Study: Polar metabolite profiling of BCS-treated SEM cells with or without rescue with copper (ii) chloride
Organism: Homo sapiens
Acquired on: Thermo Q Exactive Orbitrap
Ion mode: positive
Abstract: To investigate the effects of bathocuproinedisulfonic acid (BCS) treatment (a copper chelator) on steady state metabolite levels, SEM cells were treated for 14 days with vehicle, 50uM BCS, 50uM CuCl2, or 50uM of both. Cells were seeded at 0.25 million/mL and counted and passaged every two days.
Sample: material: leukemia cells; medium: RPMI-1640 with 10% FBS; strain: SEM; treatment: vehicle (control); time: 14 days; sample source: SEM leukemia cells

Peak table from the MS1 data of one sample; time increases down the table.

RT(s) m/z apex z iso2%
364 486.026 3.4e5 - -
364 436.930 3.3e5 - -
364 283.038 3.0e5 - -
364 263.076 2.4e5 - -
364 219.057 1.9e5 - -
364 281.139 1.6e5 - -
364 138.122 1.6e5 - -
364 326.105 1.4e5 - -
364 448.232 1.3e5 - -
364 115.075 1.2e5 - -
364 168.090 1.1e5 - -
364 212.087 1.1e5 - -
364 73.065 9.6e4 - -
364 185.117 9.0e4 - -
364 522.251 9.0e4 - -
364 295.210 8.3e4 - -
364 125.096 8.1e4 - -
364 172.170 8.1e4 - -
364 158.081 7.2e4 - -
364 131.085 6.8e4 - -
365 460.203 3.0e5 1 -
365 663.451 2.8e5 1 -
365 91.107 2.3e5 - -
365 381.160 1.5e5 - -
365 290.268 1.1e5 - -
365 168.138 1.1e5 - -
365 200.165 9.3e4 - -
365 195.088 9.2e4 - -
365 234.149 8.7e4 - -
365 137.096 8.4e4 - -
365 137.112 8.0e4 - -
365 145.061 7.3e4 - -
365 245.194 7.2e4 - -
365 370.232 6.9e4 - -
365 170.093 6.7e4 - -
365 560.043 6.6e4 - -
367 346.148 8.0e5 - -
367 132.097 3.2e5 - -
367 435.937 3.2e5 - -
367 132.106 2.6e5 - -
367 374.143 2.6e5 - -
367 139.125 1.8e5 - -
367 90.547 1.8e5 - -
367 133.099 1.7e5 - -
367 254.084 1.3e5 - -
367 80.049 1.3e5 - -
367 187.060 1.2e5 - -
367 102.091 7.8e4 - -
367 159.113 7.7e4 - -
368 239.139 5.6e5 - -
368 72.044 3.4e5 - -
368 516.037 3.0e5 - -
368 134.118 2.2e5 - -
368 404.981 1.9e5 - -
368 194.085 1.8e5 - -
368 830.903 1.8e5 - -
368 133.072 1.4e5 - -
368 400.242 1.3e5 - -
368 267.084 1.2e5 - -
368 212.164 1.1e5 - -
368 154.086 1.0e5 - -
368 173.056 9.4e4 - -
368 198.149 8.7e4 - -
368 134.081 8.3e4 - -
368 216.196 7.2e4 - -
368 252.105 7.2e4 - -
370 243.050 7.0e5 - -
370 124.087 2.6e5 - -
370 383.216 1.5e5 - -
370 418.948 1.3e5 - -
370 445.176 1.0e5 - -
370 299.073 7.8e4 - -
370 311.179 7.5e4 - -
370 595.956 6.8e4 - -
371 190.071 2.1e5 - -
371 231.134 1.7e5 - -
371 138.076 1.5e5 - -
371 304.102 1.3e5 - -
371 313.175 1.1e5 - -
371 761.580 9.8e4 - -
371 168.069 7.7e4 - -
373 233.113 1.9e5 - -
373 212.091 1.4e5 - -
373 139.050 1.1e5 - -
373 240.142 1.0e5 - -
373 113.023 8.6e4 - -
373 116.143 8.4e4 - -
373 228.123 7.4e4 - -
374 219.174 1.2e5 - -
374 396.197 1.0e5 - -
374 128.107 8.8e4 - -
374 181.122 8.5e4 - -
374 282.115 7.5e4 - -
374 235.154 7.1e4 - -
376 450.932 1.2e5 - -
376 186.124 8.4e4 - -
376 171.102 7.1e4 - -
377 270.115 1.0e5 - -
378 119.082 8.1e5 - -
378 147.076 2.8e5 - -
